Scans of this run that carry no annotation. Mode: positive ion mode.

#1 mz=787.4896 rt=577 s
tall (over 50%):
787.4970
medium (10 to 50%):
785.5125 783.5056 779.0099 765.4885 732.3760 696.4398 695.4323 645.4005 621.4429 588.4608 555.2970 496.2964 495.2979 469.2843 459.2025 457.3159 421.2881 417.1658 366.2425 363.1992 350.2378 332.1108 326.1915 315.1953 315.1021 313.2775 302.1053 299.2489 291.2040 243.1022 209.1654 165.0892 137.0994 135.1174 135.0756

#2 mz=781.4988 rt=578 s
tall (over 50%):
781.5068 602.5340
medium (10 to 50%):
779.5698 778.5626 693.4196 604.5411 603.5353 585.5281 584.5233 541.2993 469.2762 282.2782
short (up to 10%):
779.4890 764.5084 763.4969 760.5537 694.4233 644.3763 603.4590 567.5200 566.5089 553.2982 542.2969 470.2757 465.2239 395.2461 385.1842 373.1089 349.2360 335.2205 301.0868 300.2918 285.2412 265.2504 264.2652 243.0826

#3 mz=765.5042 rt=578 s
tall (over 50%):
765.5117
medium (10 to 50%):
469.2769
short (up to 10%):
763.4960 761.4735 747.5218 605.4799 603.4593 586.4568 585.4658 573.5620 538.3076 537.3008 509.2821 509.1924 471.2866 470.2803 470.1080 447.2889 441.2879 319.2232 314.2799 313.2715 286.2496 285.2425 283.1954 279.2354 275.1976 274.1655 273.1870 262.2319 261.2209 243.2083 228.1384 131.0961 127.0432 123.1167

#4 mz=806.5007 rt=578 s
tall (over 50%):
806.5090
medium (10 to 50%):
549.2646 497.3083
short (up to 10%):
803.5008 802.8782 802.5515 802.4763 799.6064 737.5013 643.4492 627.5207 626.5213 625.5157 625.4188 553.2853 550.2691 499.3031 498.3088 411.1900 333.1983 331.1869 314.2752 285.2379 265.1653 254.2080 243.0809 239.2329 226.9551 217.0795 214.1582 203.0521 201.0344 189.1290 145.0501 127.0369 119.0493

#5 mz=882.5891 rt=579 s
tall (over 50%):
879.4805 878.4744 473.1049 472.1049 471.1035
medium (10 to 50%):
882.6003 880.4684 878.5855 877.4647 822.5217 623.2284 584.2585 583.2468 498.3244 497.3104 476.1099 475.0995 474.1048 407.2878 339.1927 286.0374 255.2272 231.0020 172.1131
short (up to 10%):
589.4943 433.1885 349.1763 323.1303 314.2766 297.2940 283.2564 282.9477 267.0509 256.9846 251.0869 173.1295

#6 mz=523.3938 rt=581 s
tall (over 50%):
523.3943 521.5771 521.3136 505.3895 313.2739 268.1795 267.1614 266.2056
medium (10 to 50%):
521.4023 521.3476 520.5986 520.5668 507.4373 506.4474 488.3454 481.3801 481.1881 455.7719 451.2175 411.1970 331.2188 329.1691 284.2872 271.3134 270.3043 261.1081 253.2155 248.2101 241.0689 147.1152 107.0840

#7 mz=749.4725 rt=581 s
tall (over 50%):
749.4797
medium (10 to 50%):
747.5182 746.4805 574.3517 497.3053 493.2379 488.2619 313.2781 311.2673 272.0771 270.1837 269.1628 121.0698
short (up to 10%):
731.5132 675.2941 627.4371 626.5005 589.5002 576.4945 554.4966 545.3619 498.3010 468.3314 385.2053 332.2116 315.1579 285.2541 282.0475 276.1691 270.0888 259.2096 239.2438 223.1146 195.1317 173.1265 135.1147

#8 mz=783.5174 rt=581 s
tall (over 50%):
603.4618 523.3970 313.2735 291.1942
medium (10 to 50%):
783.5144 781.5021 765.5070 693.4139 668.4326 667.4385 622.4739 621.4725 604.4622 524.3986 506.3854 505.3893 429.2094 365.2311 314.2755 285.2411 273.1801 268.1601 267.1591 257.2473 227.1262 211.1330 193.1218 171.0999 145.1002 111.0753
short (up to 10%):
763.5190 649.4285 605.4565 525.1614 469.2724 109.1037

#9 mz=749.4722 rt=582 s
tall (over 50%):
749.4793
medium (10 to 50%):
747.4576 498.3041 497.3140 313.2704 311.8192
short (up to 10%):
747.4954 746.4191 745.5009 703.4959 686.6179 618.9159 557.3777 541.4302 478.0215 469.2626 438.2754 438.1920 429.2923 417.2957 389.2932 349.2541 345.1024 335.2214 305.1732 300.2063 279.2052 275.1974 250.1670 247.1976 243.0844 225.1223 199.1066 172.1152 164.1065 147.1155

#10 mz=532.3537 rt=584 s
tall (over 50%):
532.3569
medium (10 to 50%):
275.1579
short (up to 10%):
530.8129 530.5242 530.3909 529.8854 529.8233 529.3302 528.0709 522.3853 521.8615 521.3467 514.4628 497.3875 481.2678 475.3939 471.3295 455.3568 419.2123 407.1697 395.7457 395.2187 363.1728 347.1272 335.8229 303.1609 290.1477 279.1522 247.1305 232.1343 229.1552 226.9560 211.1179 201.1162 188.0908 173.0772

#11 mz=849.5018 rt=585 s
tall (over 50%):
835.4656 627.4548 609.4456
medium (10 to 50%):
846.5379 846.4700 837.4843 836.4634 755.4094 653.3872 629.4745 628.4659 611.4690 610.4573 606.4818 605.4708 588.4698 587.4725 554.3246 539.2831 505.3076 501.2150 490.2897 389.2293 371.2281 367.2448 353.2711 349.2450 331.1926 315.1911 314.2763 313.2753 293.2052 259.2274 229.1944 227.1398 221.2232

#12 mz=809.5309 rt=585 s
tall (over 50%):
809.5371
medium (10 to 50%):
807.5217 806.5118
short (up to 10%):
805.5095 767.3320 761.4810 719.4529 696.4374 695.4272 635.9332 629.4785 589.4782 587.4469 559.2580 557.2226 554.3088 553.2906 550.2726 539.2910 533.2664 523.5983 499.3195 498.3160 497.3086 465.2544 391.2488 351.2567 336.2290 335.2189 331.2265 314.2725 313.2744 259.2056 257.1882 242.0804 119.0917

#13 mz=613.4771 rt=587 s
tall (over 50%):
613.4818
medium (10 to 50%):
595.4724 335.2589 333.2411 259.1975
short (up to 10%):
611.3394 596.4716 477.3647 451.2304 429.2382 411.3707 399.3069 383.3374 357.1839 327.2684 323.2369 316.2702 315.2852 311.9382 305.2075 297.2389 283.2718 271.1984 251.1809 249.2267 233.1838 189.1696 187.1454 177.1309 163.1088 162.0991 147.1140 145.1029 141.0902 105.0686 91.0670

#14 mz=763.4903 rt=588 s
tall (over 50%):
763.4986
medium (10 to 50%):
469.2777
short (up to 10%):
761.4831 760.6115 760.5421 747.5001 699.5754 693.4936 624.8544 604.4432 603.4737 587.4957 538.3177 535.2922 522.6122 495.2994 491.2609 487.1335 475.3197 470.2854 467.3743 465.2202 440.1765 369.2371 362.9298 343.3343 330.1991 318.2128 317.2086 286.2533 283.1516 277.2160 244.1619 224.1413 129.0607 109.1029

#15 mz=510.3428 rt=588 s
tall (over 50%):
510.3424
medium (10 to 50%):
508.5805 508.3414 507.4070 507.3188 474.2923 455.3225 420.2880 188.1107
short (up to 10%):
508.7969 508.4958 508.4404 508.3765 508.2765 507.7867 500.3548 499.3511 491.1815 472.1052 440.8906 387.7951 385.3816 374.2312 373.7118 373.2082 258.2776 247.1459 243.1836 231.1409 231.0956 210.1187 177.1020 157.0331 155.0673

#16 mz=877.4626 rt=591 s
tall (over 50%):
877.4694
medium (10 to 50%):
874.5129 827.4922 807.5135 806.5065 805.5020 621.2316 585.2469 584.2585 583.2518 473.1092 471.1023 353.1756
short (up to 10%):
873.4846 856.4748 840.4719 839.4813 831.5193 829.5100 809.5273 717.4861 591.2931 575.3459 537.3006 507.3091 474.1312 463.3392 438.2137 408.2806 403.0948 389.2384 287.1398 286.9848 279.1891 184.9041 172.1137

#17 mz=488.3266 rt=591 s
tall (over 50%):
488.3327
medium (10 to 50%):
485.8615 362.7259 193.1614 192.9431 133.0878 126.0323
short (up to 10%):
486.3707 486.2040 485.7995 485.3460 478.3573 469.3669 448.2868 438.3470 432.2082 402.2913 361.1587 351.6980 351.1945 285.2349 265.0976 239.9221 226.9503 202.9403 188.1374

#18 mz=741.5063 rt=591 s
tall (over 50%):
561.4487 285.2435
medium (10 to 50%):
739.4695 580.4693 579.4621 563.4562 562.4553 389.7847 351.2541 286.2367 277.2133 226.9579 181.1308 179.1444
short (up to 10%):
739.5068 738.4573 593.3121 578.5237 493.4028 386.2421 311.3071 300.8138 295.2222 259.2190 222.1536 211.2055 209.1484 208.0766 163.1525 163.1118 153.0945 146.1088 139.1079 137.1252 135.1244 107.0864

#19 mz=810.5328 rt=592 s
tall (over 50%):
807.5153 806.5092
medium (10 to 50%):
810.5414 808.5209 497.3064
short (up to 10%):
808.6981 807.6290 805.4982 789.5075 683.4230 682.4129 681.4193 625.3952 590.4904 589.4695 571.4698 550.2752 549.2700 541.3032 499.3043 498.3079 470.2845 373.1153 335.2124 333.2405 332.1890 331.1899 315.2791 313.2773 275.2057 259.2084 175.1494 161.1309 159.0743 149.0986 109.1052

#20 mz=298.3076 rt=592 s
tall (over 50%):
298.3120
short (up to 10%):
275.2619 256.2619 234.2037 164.9339 152.1485 131.0782 131.0418

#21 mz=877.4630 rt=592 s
tall (over 50%):
855.4761 806.5058 805.4998 613.4792 583.2538 473.1094 471.1045 172.1179
medium (10 to 50%):
875.5469 875.4590 859.5356 856.4911 839.4881 807.5220 725.3797 711.3508 671.4000 658.7429 622.2391 621.2357 612.4601 585.3491 569.4258 537.3188 518.2662 500.2548 474.1167 472.1100 456.3478 415.1338 407.2672 382.9537 330.9237 259.2162 164.9236 145.1008

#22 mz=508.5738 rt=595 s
tall (over 50%):
508.5782
medium (10 to 50%):
506.3521 488.4936 471.1023 462.1893 430.3791 371.1566 319.8036 254.1297 251.8292 226.1185 199.0899 188.0997 177.1214 155.0730 121.0290
short (up to 10%):
506.2939 505.3423 491.2677 481.8131 444.2996 433.1943 420.4001 390.3752 373.1985 322.2917 286.3085 268.8887 263.1422 231.1269 221.0318

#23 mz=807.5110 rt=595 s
tall (over 50%):
805.5107 761.4795 721.4553 497.3087
medium (10 to 50%):
803.5439 790.5046 789.6747 789.5136 763.5047 762.4880 731.4721 705.4688 680.4357 679.4276 586.3679 561.3206 553.3129 552.2795 551.2850 541.2979 534.2601 522.6014 499.3248 498.3126 486.2598 475.3281 470.2810 469.2780 365.2105 333.2066 315.1005 313.2695 226.9529 201.0556 183.0722 118.0495

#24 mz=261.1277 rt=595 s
tall (over 50%):
259.1150 258.2798 207.1406 198.0849 195.1114 187.0649 165.0266 148.1150 142.0099 107.9680

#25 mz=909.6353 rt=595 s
tall (over 50%):
909.6425
medium (10 to 50%):
907.5386 907.3914 905.7076 905.5918 783.3310 773.5081 494.5634 480.5428 475.0852 343.1382
short (up to 10%):
843.5400 823.6318 779.2216 729.6707 591.2147 556.2275 541.4023 497.3113 489.0759 475.2457 473.0796 441.2202 431.9794 379.2039 376.2576 362.9287 353.2652 320.1179 311.2933 301.2231 283.2980 271.0602 245.0227 244.9448 189.1359

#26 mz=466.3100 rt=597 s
tall (over 50%):
464.3813 464.3084 464.2699 463.8584 463.7773 459.2978 457.7982 447.2225 447.0164 431.8160 427.2722 401.1753 397.3035 316.1735 292.9367 278.1560 275.1646 256.0764 245.0830 243.2799 242.2818 239.2350 193.1193 159.9706 141.1300
medium (10 to 50%):
463.2857

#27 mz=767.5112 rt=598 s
tall (over 50%):
467.3732 313.2720 229.1439
medium (10 to 50%):
764.4978 763.4940 750.5249 731.5167 605.4761 594.5069 588.4694 587.4667 485.3833 483.3690 468.3765 349.2316 314.2756 283.1526 275.2002 257.2445 257.1858 227.1285 173.0453 149.0979 109.1012
short (up to 10%):
765.4822 751.5146 749.5167 611.4163 549.4196 498.8955 470.2838 430.9249 331.2241 260.2241 173.1107 123.1204

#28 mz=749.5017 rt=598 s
tall (over 50%):
590.4807 589.4810 313.2751
medium (10 to 50%):
734.5317 733.5264 671.4758 605.4711 601.4719 591.4813 588.4670 587.4669 573.5301 569.4490 493.2799 467.3784 411.3040 401.2271 343.1841 342.2707 333.2395 314.2733 311.2029 295.2157 287.2428 275.1970 260.2191 259.2036 257.1922 241.1974 229.1942 175.1128 149.1329 131.0834 123.1172 117.0470 109.0275

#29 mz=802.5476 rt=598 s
tall (over 50%):
789.5123 569.3306 497.3080 373.1095
medium (10 to 50%):
790.5157 761.4816 721.4476 672.3980 669.4142 640.4075 639.4058 625.3913 611.3716 590.4905 589.4786 588.3063 583.3431 513.2603 498.3135 467.3718 457.2002 429.1729 423.2829 415.1568 385.1857 377.2649 373.1838 315.1023 314.2810 313.2734 301.0902 243.0858 241.1937 201.0332 185.0417 181.0446

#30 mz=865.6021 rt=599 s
tall (over 50%):
837.4786 725.3292 611.4629 294.9423 196.1447
medium (10 to 50%):
863.6609 863.5615 861.0670 853.4813 832.5283 793.5302 659.2446 646.4660 638.3923 612.3784 611.6844 609.4625 567.2733 567.2354 533.2515 474.1123 455.2351 411.1587 407.3032 407.2510 353.2617 349.2475 331.1537 328.0631 325.2441 319.2586 275.0459 270.1255 185.0063 169.0798 159.1087

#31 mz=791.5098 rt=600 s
tall (over 50%):
535.2883 497.3033 313.2755
medium (10 to 50%):
789.5093 788.6245 788.4832 773.5195 732.9454 731.5457 700.0374 595.4967 563.3162 547.4361 538.2848 536.2883 513.2471 499.3036 498.3120 475.3205 474.3160 470.2923 465.2064 441.2767 335.2258 334.2649 333.2436 321.2381 317.2198 301.0899 291.2028 282.2990 235.1782 232.0947 184.8927 135.1167 98.0708

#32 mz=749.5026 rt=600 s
tall (over 50%):
749.5123 589.4822 313.2730
medium (10 to 50%):
747.5219 733.5235 715.5173 679.4815 633.4685 591.4798 590.4836 588.4745 587.4662 573.5252 572.5276 508.4110 467.3782 349.2289 341.2666 334.2466 333.2375 314.2748 282.2843 276.1972 275.1996 269.1801 259.2062 242.1947 241.1922 201.0764 173.0439 159.1138 157.1025 146.1057 145.0974 136.0920
short (up to 10%):
201.1300

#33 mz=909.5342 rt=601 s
tall (over 50%):
681.3440 631.3273
medium (10 to 50%):
907.5296 748.5055 747.4985 682.3454 633.3340 632.3309 564.4677 469.2778 286.2465 285.2426
short (up to 10%):
906.6218 906.5789 749.5014 747.6326 563.4625 347.0909 336.2617 335.2538 93.0724

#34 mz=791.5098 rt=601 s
tall (over 50%):
497.3094
medium (10 to 50%):
789.5092 536.2873 535.2859 499.3140 498.3128 313.2744
short (up to 10%):
777.5436 721.4196 719.5108 590.4800 555.2548 536.1729 507.3911 476.3219 475.3224 468.3943 398.6848 379.9113 371.1598 342.2781 334.2467 300.2965 295.2055 285.2549 243.0952 203.1410 203.0681 199.1523 193.1609 184.0631 145.0578 136.0387 133.1008 109.0379 107.9665

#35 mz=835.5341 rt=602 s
tall (over 50%):
833.5247 497.3066
medium (10 to 50%):
832.5175 831.5037 791.5142 721.4449 681.4244 680.4344 670.5562 611.4696 588.4623 587.4550 579.3087 570.4446 558.3014 541.3263 535.2565 532.2505 499.3034 497.3921 448.2414 391.2727 355.3078 314.3050 313.3146 313.2736 282.1754 276.2007 275.2637 257.1929 239.2368 239.1797 231.7524 219.1654 163.1543 109.0774

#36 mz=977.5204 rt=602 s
tall (over 50%):
909.5533
medium (10 to 50%):
911.5634 910.5524
short (up to 10%):
975.5976 974.5254 955.0258 932.5529 914.5480 912.5621 909.7231 905.4557 845.5157 807.5431 731.3951 700.4691 681.3333 632.3276 631.3314 557.4857 549.5008 487.3815 379.2794 373.2247 365.1933 301.0968 301.0623 286.2491 282.0551 280.2004 279.1949 277.0390 263.9843 262.9090 202.0480 195.0568 180.0688

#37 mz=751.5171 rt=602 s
tall (over 50%):
589.4817 313.2739
medium (10 to 50%):
749.5128 590.4832 333.2406 314.2765 259.2054
short (up to 10%):
751.5255 734.5267 733.5219 731.5045 715.5016 697.5043 591.4856 587.4626 572.5192 571.4682 507.4091 495.3029 349.2371 334.2494 301.2120 275.1993 260.2088 241.1948 239.2355 231.2127 199.1486 175.1473 173.1322 161.1334 149.1334 147.1193 145.1005 135.1163 133.1000

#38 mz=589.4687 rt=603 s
tall (over 50%):
313.2726
medium (10 to 50%):
587.4666 574.5399 573.4743 572.4669 571.4679 441.1637 403.2420 333.2435 277.2112 260.2089 259.2048 241.1873 189.1614 173.1395 161.1308 159.1176 149.1295 133.0997
short (up to 10%):
585.2006 555.3718 554.3782 504.2320 488.3841 364.7029 335.2585 334.2477 317.2178 313.3186 231.2075 223.1386 209.0385 147.1153 131.0827 109.1043 93.0746

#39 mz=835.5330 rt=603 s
tall (over 50%):
761.4770 497.3044 361.2374 275.2000
medium (10 to 50%):
833.5201 832.5051 831.5016 791.5048 789.4973 762.4744 757.4760 737.4927 721.4540 721.4018 666.4152 647.4874 611.4572 589.4749 587.4695 584.3202 578.3052 505.2476 498.3168 495.2919 475.1091 446.1629 398.1406 350.0733 314.2687 313.2732 299.2079 239.1796 229.1580 229.1369 200.9747 159.0585

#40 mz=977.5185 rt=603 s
tall (over 50%):
910.5541 909.5537
medium (10 to 50%):
911.5508 807.5198 631.3176
short (up to 10%):
974.7387 942.5732 933.5403 931.5295 912.5623 910.0468 845.4922 842.4984 809.5234 734.3516 732.3420 726.5336 721.4304 719.5151 681.3344 650.2341 591.3044 437.2154 390.1190 372.9594 347.0981 345.2436 320.2333 285.2347 280.0538 252.0871 227.1266 213.0181 183.0630 181.1140 172.1305

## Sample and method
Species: Cyanobacteria
Instrument: maXis
Preparation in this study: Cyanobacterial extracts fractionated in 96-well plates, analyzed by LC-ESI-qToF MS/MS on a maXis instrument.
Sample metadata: method: LC-ESI-qToF MS/MS, maXis
Study: Cyanobacteria
